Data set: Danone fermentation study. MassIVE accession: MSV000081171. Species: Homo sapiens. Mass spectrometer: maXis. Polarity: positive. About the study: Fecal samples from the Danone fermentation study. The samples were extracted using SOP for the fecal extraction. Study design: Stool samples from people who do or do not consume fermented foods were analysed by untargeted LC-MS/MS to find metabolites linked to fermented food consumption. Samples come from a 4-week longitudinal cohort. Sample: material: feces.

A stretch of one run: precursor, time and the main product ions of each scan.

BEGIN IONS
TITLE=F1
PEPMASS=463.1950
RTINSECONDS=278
163.070 7
206.078 4
227.099 5
235.168 5
277.038 4
292.102 4
326.206 5
347.105 17
361.120 6
416.274 4
443.270 7
461.252 5
461.283 9
463.194 100
END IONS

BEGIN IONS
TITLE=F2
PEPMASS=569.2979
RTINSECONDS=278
117.070 11
233.077 13
245.068 12
321.215 11
337.097 12
381.190 14
396.220 13
409.190 12
422.231 11
505.358 11
567.271 26
567.314 22
567.360 18
569.290 100
END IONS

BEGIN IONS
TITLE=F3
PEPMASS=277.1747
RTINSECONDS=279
81.070 5
97.012 5
109.102 8
110.973 5
120.989 6
137.063 6
177.164 5
178.952 5
197.079 5
225.108 6
255.130 6
256.067 6
265.176 5
277.178 100
END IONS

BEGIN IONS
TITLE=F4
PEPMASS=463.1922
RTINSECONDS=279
145.098 8
213.165 5
241.141 5
263.109 6
309.142 5
373.276 8
391.165 5
425.256 6
443.264 5
447.286 6
461.222 8
461.295 6
461.339 6
463.194 100
END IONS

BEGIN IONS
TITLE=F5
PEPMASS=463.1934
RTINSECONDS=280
123.079 6
185.130 6
195.134 6
227.127 6
243.144 5
259.210 6
309.261 9
325.251 11
326.254 10
347.114 7
443.250 7
461.248 5
461.291 9
463.193 100
END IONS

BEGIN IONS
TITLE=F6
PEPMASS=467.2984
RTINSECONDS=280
81.074 5
97.060 5
155.078 5
295.150 11
321.176 6
349.162 6
355.243 6
367.180 5
417.232 5
446.493 5
464.208 5
465.212 5
465.251 6
467.297 100
END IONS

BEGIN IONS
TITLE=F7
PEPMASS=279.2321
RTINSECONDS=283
81.070 18
97.106 11
99.082 10
107.084 13
119.090 11
121.098 10
191.142 11
209.158 12
232.079 11
238.917 9
240.944 11
252.112 9
263.234 10
279.233 100
END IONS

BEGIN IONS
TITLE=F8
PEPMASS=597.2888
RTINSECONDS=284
273.107 4
314.126 5
327.125 4
335.095 4
337.107 4
351.181 4
362.126 4
367.186 4
409.177 8
423.192 5
437.222 5
558.272 4
595.288 7
597.290 100
END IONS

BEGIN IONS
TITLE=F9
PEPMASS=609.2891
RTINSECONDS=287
228.062 7
304.157 7
337.106 8
353.232 8
365.131 36
371.207 10
416.708 10
424.217 8
443.324 7
606.331 10
606.405 12
607.262 11
607.330 24
609.283 100
END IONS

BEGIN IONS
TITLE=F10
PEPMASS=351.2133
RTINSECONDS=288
99.045 13
105.032 16
123.045 31
133.087 8
150.063 8
164.069 9
212.131 8
295.140 8
295.209 11
308.137 16
328.018 8
333.295 10
349.203 27
351.216 100
END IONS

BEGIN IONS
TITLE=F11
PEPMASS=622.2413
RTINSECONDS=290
165.085 2
291.204 3
309.209 3
335.220 8
336.967 3
337.055 3
337.104 100
338.106 10
339.211 3
365.139 4
601.348 3
619.346 3
619.401 3
620.371 3
END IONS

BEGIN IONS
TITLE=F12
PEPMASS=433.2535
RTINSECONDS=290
106.976 11
133.063 21
161.132 17
249.087 11
286.201 11
297.124 11
331.227 19
340.230 13
391.283 15
394.128 14
415.264 19
431.164 13
431.239 13
433.251 100
END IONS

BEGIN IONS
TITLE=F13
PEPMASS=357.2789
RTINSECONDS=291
109.099 16
133.102 13
135.124 11
147.115 11
159.119 11
163.076 13
181.122 11
215.180 13
229.195 10
247.172 13
355.208 11
355.239 15
355.284 18
357.280 100
END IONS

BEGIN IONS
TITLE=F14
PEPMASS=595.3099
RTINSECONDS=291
123.076 11
171.103 10
209.075 9
217.026 10
279.152 23
280.163 11
337.109 25
338.109 11
407.210 11
592.296 12
592.413 37
593.296 13
593.339 20
595.309 100
END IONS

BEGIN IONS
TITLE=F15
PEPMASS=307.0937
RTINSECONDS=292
105.028 3
147.081 3
159.139 3
217.819 4
243.063 3
273.119 3
283.036 4
283.131 3
289.185 4
295.124 3
296.163 3
305.173 5
305.207 3
307.095 100
END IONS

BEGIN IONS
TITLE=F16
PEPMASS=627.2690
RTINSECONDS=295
123.084 24
141.130 23
203.142 23
227.130 59
249.023 23
263.076 52
332.052 22
337.099 31
352.222 24
439.165 100
457.172 28
591.335 23
625.242 36
625.330 28
END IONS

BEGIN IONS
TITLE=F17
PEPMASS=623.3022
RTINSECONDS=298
125.098 5
209.081 13
307.191 9
337.108 9
338.114 6
355.261 5
387.180 6
429.152 6
435.200 8
437.212 6
620.396 5
621.336 8
621.421 42
623.303 100
END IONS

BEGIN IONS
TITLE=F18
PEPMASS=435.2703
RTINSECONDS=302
119.084 5
123.118 4
133.065 4
141.093 4
147.121 5
216.010 4
234.230 3
248.149 4
333.254 5
364.300 3
373.233 4
375.248 7
433.256 37
435.273 100
END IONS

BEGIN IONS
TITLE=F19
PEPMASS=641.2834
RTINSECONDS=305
189.111 9
227.128 29
241.126 9
245.072 30
245.150 9
263.084 28
319.100 12
324.142 12
337.110 27
338.109 13
453.187 22
471.187 11
639.366 10
641.284 100
END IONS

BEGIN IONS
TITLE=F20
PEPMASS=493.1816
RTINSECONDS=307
149.060 6
166.131 4
177.125 5
283.245 5
283.319 4
324.203 4
335.211 4
430.245 4
451.168 5
477.151 4
491.234 7
491.259 8
491.346 4
493.182 100
END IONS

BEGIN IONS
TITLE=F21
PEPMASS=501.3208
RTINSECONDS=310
97.100 4
99.046 5
161.133 5
173.131 5
221.151 4
227.107 5
229.120 4
247.132 6
259.207 4
437.311 6
455.307 4
473.684 4
499.316 11
501.325 100
END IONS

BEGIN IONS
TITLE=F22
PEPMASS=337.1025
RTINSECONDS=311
335.219 13
337.104 100
END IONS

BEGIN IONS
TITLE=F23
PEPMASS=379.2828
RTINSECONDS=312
89.059 7
153.097 5
190.789 8
197.198 9
211.145 6
223.090 5
279.106 6
333.178 6
334.161 6
359.218 10
371.202 7
376.712 6
377.226 7
379.282 100
END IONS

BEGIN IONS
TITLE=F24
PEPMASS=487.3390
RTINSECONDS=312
123.120 7
175.149 11
185.136 11
215.140 7
233.152 10
235.169 7
237.143 10
299.755 7
315.196 9
333.207 7
469.324 11
484.266 7
485.323 8
487.336 100
END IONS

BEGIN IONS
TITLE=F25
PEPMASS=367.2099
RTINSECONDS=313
125.098 3
132.064 3
188.813 3
197.121 3
221.120 3
239.157 3
243.096 3
246.998 3
320.219 3
337.145 3
365.134 100
365.190 3
365.227 8
367.212 28
END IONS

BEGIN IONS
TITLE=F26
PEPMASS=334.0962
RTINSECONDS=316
105.033 11
149.059 100
150.062 14
179.001 2
197.011 3
215.022 3
334.096 25
END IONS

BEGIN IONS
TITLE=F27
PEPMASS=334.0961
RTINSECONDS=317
105.033 12
149.059 100
150.063 13
179.002 2
197.012 4
215.021 3
334.096 26
END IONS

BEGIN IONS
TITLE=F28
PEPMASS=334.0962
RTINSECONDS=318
105.033 14
149.059 100
150.063 12
179.001 2
197.012 4
215.023 4
334.097 34
END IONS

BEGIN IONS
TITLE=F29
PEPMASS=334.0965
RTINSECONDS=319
105.033 13
149.059 100
150.063 12
197.012 4
215.022 5
334.097 33
END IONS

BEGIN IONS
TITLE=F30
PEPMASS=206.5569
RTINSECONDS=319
77.040 5
95.049 15
105.031 100
106.038 13
116.997 6
124.087 10
148.092 7
160.991 8
165.113 12
166.097 5
178.997 10
195.053 19
197.013 28
204.056 14
END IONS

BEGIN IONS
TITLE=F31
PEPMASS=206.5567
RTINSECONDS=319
105.034 100
106.037 7
124.087 5
132.975 4
150.985 4
154.992 3
160.993 6
165.085 4
165.115 5
166.097 8
179.002 17
195.049 23
197.010 17
204.056 15
END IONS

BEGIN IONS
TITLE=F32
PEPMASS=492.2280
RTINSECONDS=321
105.034 9
149.059 19
179.001 5
197.013 5
215.022 8
267.050 4
334.096 100
335.099 8
335.169 11
335.674 3
336.095 4
371.083 4
389.092 5
475.105 7
END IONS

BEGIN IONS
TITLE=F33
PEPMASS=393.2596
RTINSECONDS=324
127.112 11
163.074 7
173.134 9
174.137 7
204.109 7
284.064 7
305.170 13
307.192 9
310.666 7
313.068 7
371.675 9
373.251 9
391.242 22
393.257 100
END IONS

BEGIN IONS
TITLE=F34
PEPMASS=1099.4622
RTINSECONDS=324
157.109 4
274.171 4
417.227 4
619.287 4
655.406 4
739.324 5
799.352 6
919.391 8
920.397 5
979.388 6
979.427 5
980.404 4
1039.442 16
1099.459 100
END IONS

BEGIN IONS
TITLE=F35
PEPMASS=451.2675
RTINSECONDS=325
195.062 15
239.132 12
307.154 16
321.165 8
339.178 15
363.151 9
363.179 16
406.283 12
411.154 9
417.277 11
434.269 13
448.331 9
449.268 17
451.266 100
END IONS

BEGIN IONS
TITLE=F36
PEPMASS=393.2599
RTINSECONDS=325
83.048 11
149.059 23
160.988 11
167.033 9
193.122 10
277.216 11
305.173 17
307.189 10
317.240 23
361.240 10
376.263 17
391.243 23
391.342 12
393.264 100
END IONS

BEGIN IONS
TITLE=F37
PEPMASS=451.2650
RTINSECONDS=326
125.021 4
182.057 12
195.062 9
196.063 4
261.144 3
266.147 10
307.147 5
321.166 6
363.179 31
364.180 7
433.262 5
449.256 5
449.292 5
451.267 100
END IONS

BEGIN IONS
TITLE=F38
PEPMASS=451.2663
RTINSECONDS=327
139.037 3
165.053 2
182.055 18
195.061 8
196.070 3
209.078 2
295.144 5
325.160 2
363.176 28
364.183 8
433.292 3
449.259 4
449.312 4
451.270 100
END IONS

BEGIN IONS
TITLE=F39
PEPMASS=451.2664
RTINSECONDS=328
165.054 4
182.053 20
195.062 16
238.111 3
266.145 4
295.150 3
321.168 14
322.179 3
363.178 22
364.182 8
391.239 3
434.260 3
449.288 3
451.268 100
END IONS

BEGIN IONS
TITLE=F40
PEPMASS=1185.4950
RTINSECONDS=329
259.151 4
503.267 5
563.289 6
624.319 5
765.335 4
825.372 5
885.387 5
1005.440 4
1065.452 10
1066.495 4
1125.456 13
1126.476 5
1127.493 5
1185.490 100
END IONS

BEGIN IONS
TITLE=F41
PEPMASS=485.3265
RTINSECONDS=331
105.032 15
149.058 16
173.133 9
187.147 25
205.161 9
215.142 17
233.150 14
243.140 11
261.155 18
319.155 21
320.157 12
467.310 17
483.312 12
485.331 100
END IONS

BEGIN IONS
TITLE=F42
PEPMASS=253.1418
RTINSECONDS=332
83.048 6
83.086 14
115.073 10
123.124 9
125.130 9
139.105 7
143.109 8
149.128 10
156.082 6
163.139 6
219.197 9
237.220 13
249.062 6
253.141 100
END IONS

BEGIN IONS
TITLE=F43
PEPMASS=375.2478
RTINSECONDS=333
84.093 7
97.101 9
149.062 16
163.154 9
195.144 13
267.157 8
279.231 12
285.102 8
297.170 9
315.229 12
321.202 9
325.120 7
340.289 9
375.250 100
END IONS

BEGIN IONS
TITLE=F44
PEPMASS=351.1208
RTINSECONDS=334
81.036 3
89.061 3
97.063 5
111.118 3
112.085 3
133.099 3
151.098 3
215.146 3
261.218 3
293.141 5
301.131 3
335.280 5
349.181 3
351.119 100
END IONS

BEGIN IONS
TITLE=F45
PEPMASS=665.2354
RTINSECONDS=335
329.201 3
335.217 3
337.105 56
337.237 3
338.108 8
339.102 2
351.120 100
352.125 26
353.123 3
663.430 3
END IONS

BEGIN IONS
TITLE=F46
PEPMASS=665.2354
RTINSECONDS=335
337.104 66
338.109 12
349.165 2
351.120 100
352.124 19
353.121 3
END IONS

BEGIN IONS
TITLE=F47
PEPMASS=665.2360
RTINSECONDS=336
337.105 72
338.108 16
351.061 3
351.120 100
352.122 26
353.129 6
END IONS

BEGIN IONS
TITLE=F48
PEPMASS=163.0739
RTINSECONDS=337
91.053 4
105.032 22
106.040 2
119.048 13
163.075 100
END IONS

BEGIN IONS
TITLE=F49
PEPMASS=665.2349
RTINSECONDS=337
337.104 100
337.233 2
338.106 14
339.113 2
351.120 100
352.124 26
353.123 4
663.427 8
END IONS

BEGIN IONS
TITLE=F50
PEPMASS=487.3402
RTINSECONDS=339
159.115 7
173.131 7
175.150 10
189.162 6
227.129 6
233.158 9
247.176 5
261.157 5
413.308 6
466.328 6
467.322 6
469.327 6
485.241 6
487.341 100
END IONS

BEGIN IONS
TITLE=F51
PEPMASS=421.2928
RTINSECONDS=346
118.851 3
159.119 4
235.093 3
240.082 4
309.151 4
313.220 3
319.173 5
347.414 4
353.196 7
394.181 4
399.125 4
401.330 4
419.273 39
421.290 100
END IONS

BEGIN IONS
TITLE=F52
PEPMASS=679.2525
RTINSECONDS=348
335.187 3
337.056 3
337.104 100
337.236 2
338.109 22
339.112 3
353.200 3
365.137 63
366.139 16
367.142 2
677.339 3
END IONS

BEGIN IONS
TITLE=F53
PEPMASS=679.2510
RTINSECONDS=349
337.104 100
338.109 20
339.108 3
365.135 62
366.137 12
367.143 3
END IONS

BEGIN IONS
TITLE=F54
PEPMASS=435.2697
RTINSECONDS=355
145.099 16
155.067 13
157.089 16
335.214 13
345.168 33
349.204 48
355.220 16
361.201 34
362.203 22
384.680 13
416.248 15
419.278 17
433.257 71
435.275 100
END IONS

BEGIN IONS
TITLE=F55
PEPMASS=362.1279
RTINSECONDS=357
105.033 25
163.075 100
164.078 13
215.021 2
301.109 5
362.129 12
END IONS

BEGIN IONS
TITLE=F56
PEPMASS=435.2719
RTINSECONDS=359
163.072 5
182.052 4
195.059 6
266.150 2
306.182 3
319.193 3
335.180 5
347.135 3
347.183 100
348.186 24
349.188 3
417.260 9
418.269 5
435.273 45
END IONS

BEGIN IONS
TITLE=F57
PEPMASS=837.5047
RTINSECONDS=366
89.060 8
133.085 9
177.112 4
221.143 5
265.164 4
291.230 6
335.259 4
365.136 22
366.134 6
407.197 4
834.487 3
835.027 32
835.525 37
837.504 100
END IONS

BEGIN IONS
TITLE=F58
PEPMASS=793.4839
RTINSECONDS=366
89.059 9
133.085 15
144.078 3
177.113 5
247.205 4
321.238 18
322.246 4
455.224 4
782.490 3
789.536 4
790.466 4
790.997 52
791.501 42
793.477 100
END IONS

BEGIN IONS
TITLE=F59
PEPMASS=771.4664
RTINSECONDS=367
89.060 7
131.071 3
133.084 8
166.091 2
177.112 4
247.206 5
291.231 4
728.415 2
760.483 3
760.973 3
768.456 2
768.987 40
769.485 33
771.462 100
END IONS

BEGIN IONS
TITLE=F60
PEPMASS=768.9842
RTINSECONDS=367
85.100 9
87.043 6
89.059 24
121.064 9
133.085 22
177.111 14
221.141 7
247.206 19
291.230 9
728.410 7
760.973 11
766.502 32
767.005 23
768.984 100
END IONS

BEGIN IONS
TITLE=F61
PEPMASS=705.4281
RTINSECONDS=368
89.059 6
133.085 10
177.112 8
221.138 3
243.154 3
247.206 6
265.163 3
291.233 4
359.292 3
365.136 62
366.138 10
702.944 29
703.446 23
705.423 100
END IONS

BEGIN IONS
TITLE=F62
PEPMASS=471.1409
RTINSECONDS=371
85.101 8
89.062 8
98.984 10
149.059 17
155.011 59
173.022 21
177.111 4
229.044 27
395.252 6
451.362 10
452.368 6
469.292 12
469.350 11
471.143 100
END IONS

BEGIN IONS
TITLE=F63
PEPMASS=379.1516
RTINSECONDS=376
89.056 3
189.126 4
195.121 5
317.242 3
319.260 3
339.225 3
353.204 3
359.274 3
363.261 3
363.312 12
364.305 4
375.325 3
377.261 6
379.152 100
END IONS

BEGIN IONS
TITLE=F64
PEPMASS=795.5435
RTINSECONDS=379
105.037 2
129.108 2
457.362 2
458.366 3
481.329 4
482.341 3
495.300 3
497.331 3
499.256 3
501.360 3
604.350 3
791.591 2
793.537 15
795.547 100
END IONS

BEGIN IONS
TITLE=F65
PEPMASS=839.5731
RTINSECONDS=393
133.084 1
501.264 1
835.618 4
836.618 2
837.639 1
839.571 100
END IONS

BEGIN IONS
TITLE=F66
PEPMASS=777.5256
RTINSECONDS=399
133.089 2
179.069 5
180.991 3
259.035 4
315.093 4
333.109 3
355.281 100
356.284 20
357.287 3
389.169 8
445.233 97
446.238 26
447.240 4
773.566 3
END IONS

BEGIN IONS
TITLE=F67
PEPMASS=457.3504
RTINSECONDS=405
119.048 2
147.116 2
173.098 2
189.166 2
192.122 2
202.165 2
207.172 5
216.148 2
229.155 3
399.297 2
439.310 3
454.310 2
455.356 10
457.349 100
END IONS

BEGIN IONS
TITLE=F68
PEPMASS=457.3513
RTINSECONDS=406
89.060 2
135.118 3
189.162 3
207.173 11
208.180 2
215.141 3
215.179 3
229.160 10
230.163 3
233.153 6
247.171 6
437.334 5
455.352 20
457.347 100
END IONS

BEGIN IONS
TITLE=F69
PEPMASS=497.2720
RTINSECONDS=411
87.043 2
89.058 3
142.948 8
177.113 2
297.158 2
367.140 4
442.220 3
479.361 2
479.393 7
480.399 3
494.344 2
495.305 4
495.361 3
497.275 100
END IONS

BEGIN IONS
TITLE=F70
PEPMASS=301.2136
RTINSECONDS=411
81.033 8
95.081 14
97.101 8
137.132 7
164.152 7
177.165 8
179.153 7
217.085 7
225.071 11
264.241 7
281.245 8
281.283 9
299.230 12
301.216 100
END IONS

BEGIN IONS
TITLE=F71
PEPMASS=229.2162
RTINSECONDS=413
81.071 5
85.102 9
89.057 13
93.071 11
101.064 11
103.077 8
107.067 7
107.087 5
117.091 7
133.065 5
155.110 7
189.043 6
217.119 7
229.218 100
END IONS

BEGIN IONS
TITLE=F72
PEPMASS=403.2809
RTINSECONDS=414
79.051 2
80.046 3
81.067 2
105.034 2
206.904 2
283.258 2
293.282 2
307.678 2
400.314 4
401.226 4
401.263 9
401.314 11
401.692 2
403.280 100
END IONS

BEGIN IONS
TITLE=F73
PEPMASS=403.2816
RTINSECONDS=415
93.067 2
133.098 2
149.134 2
223.114 1
255.229 2
303.254 1
312.303 2
343.258 3
387.248 1
400.302 6
401.205 2
401.262 17
401.318 19
403.280 100
END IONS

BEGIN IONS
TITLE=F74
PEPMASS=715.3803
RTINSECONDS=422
337.104 100
338.105 17
401.269 11
402.267 3
END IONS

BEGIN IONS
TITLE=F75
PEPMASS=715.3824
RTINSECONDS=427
337.104 100
338.109 15
339.108 3
401.264 11
402.267 5
END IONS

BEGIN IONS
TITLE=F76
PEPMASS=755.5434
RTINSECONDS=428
377.264 42
378.271 9
379.278 7
401.200 4
401.266 100
402.265 26
403.275 3
404.277 2
405.294 4
445.242 4
449.306 3
752.496 3
752.522 3
755.554 2
END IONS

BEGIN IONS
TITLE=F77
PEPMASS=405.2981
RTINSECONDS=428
85.102 4
113.130 3
178.063 3
179.094 5
185.133 4
195.123 8
245.188 5
337.104 10
340.700 4
369.286 3
374.752 3
385.337 4
403.275 50
405.299 100
END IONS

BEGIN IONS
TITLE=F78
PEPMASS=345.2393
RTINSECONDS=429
81.071 10
105.033 27
106.036 10
135.118 5
137.132 6
163.029 8
163.074 100
164.077 25
227.227 5
229.200 6
302.167 5
313.276 5
326.270 6
345.241 67
END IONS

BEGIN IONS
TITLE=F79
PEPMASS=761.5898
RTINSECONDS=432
377.267 41
378.268 10
379.282 28
380.286 8
401.265 4
402.268 2
405.298 100
406.302 27
407.302 5
END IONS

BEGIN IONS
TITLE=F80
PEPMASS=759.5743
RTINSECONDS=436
379.282 16
380.284 3
403.282 100
404.285 29
405.294 8
END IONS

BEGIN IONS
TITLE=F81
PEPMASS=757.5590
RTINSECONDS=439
377.267 23
378.271 6
403.282 100
404.283 22
405.287 4
END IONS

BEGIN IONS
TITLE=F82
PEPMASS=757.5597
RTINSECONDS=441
377.266 77
378.269 21
379.271 3
403.282 100
404.285 24
405.289 4
END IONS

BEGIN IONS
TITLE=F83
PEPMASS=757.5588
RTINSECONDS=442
125.021 3
377.266 83
378.272 18
379.267 3
399.247 4
403.281 100
404.285 22
405.292 5
END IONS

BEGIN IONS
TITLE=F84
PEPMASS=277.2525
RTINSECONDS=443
81.032 5
95.048 37
208.946 7
277.254 100
END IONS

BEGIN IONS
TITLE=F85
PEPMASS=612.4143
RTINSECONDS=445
87.033 2
117.092 2
175.130 4
215.145 3
233.172 3
243.155 4
295.228 3
337.107 4
403.284 3
405.292 3
609.415 4
609.960 3
610.408 3
612.417 100
END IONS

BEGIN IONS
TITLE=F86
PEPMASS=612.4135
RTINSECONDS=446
81.032 3
117.090 9
175.135 4
186.125 12
233.178 9
273.193 3
447.288 5
596.330 4
601.934 4
609.422 5
609.469 4
609.929 4
610.436 4
612.414 100
END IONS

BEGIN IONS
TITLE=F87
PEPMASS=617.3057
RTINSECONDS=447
167.072 6
177.088 7
195.061 10
270.136 7
315.099 11
337.099 14
517.266 9
543.227 10
613.435 20
613.915 16
614.431 26
615.392 12
615.418 16
617.302 100
END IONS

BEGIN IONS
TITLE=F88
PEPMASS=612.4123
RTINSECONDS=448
117.091 7
175.136 4
186.119 6
195.066 4
233.172 4
244.163 7
389.247 6
392.742 3
407.335 3
505.330 4
602.421 3
609.420 4
609.946 4
612.413 100
END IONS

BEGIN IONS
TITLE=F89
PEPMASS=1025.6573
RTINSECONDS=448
87.046 5
168.144 5
295.176 5
357.189 5
560.842 5
800.514 5
931.573 4
979.682 5
980.656 7
1021.598 7
1021.703 10
1022.651 5
1022.735 5
1025.662 100
END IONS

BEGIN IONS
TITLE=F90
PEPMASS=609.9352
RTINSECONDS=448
117.088 99
175.132 100
186.125 42
187.127 51
233.176 36
235.158 40
244.172 67
273.135 37
365.140 38
563.371 34
570.472 36
607.431 89
608.421 40
609.937 63
END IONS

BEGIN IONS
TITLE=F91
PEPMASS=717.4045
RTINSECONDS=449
337.037 2
337.105 100
338.109 22
365.140 3
403.280 11
404.281 3
715.615 2
END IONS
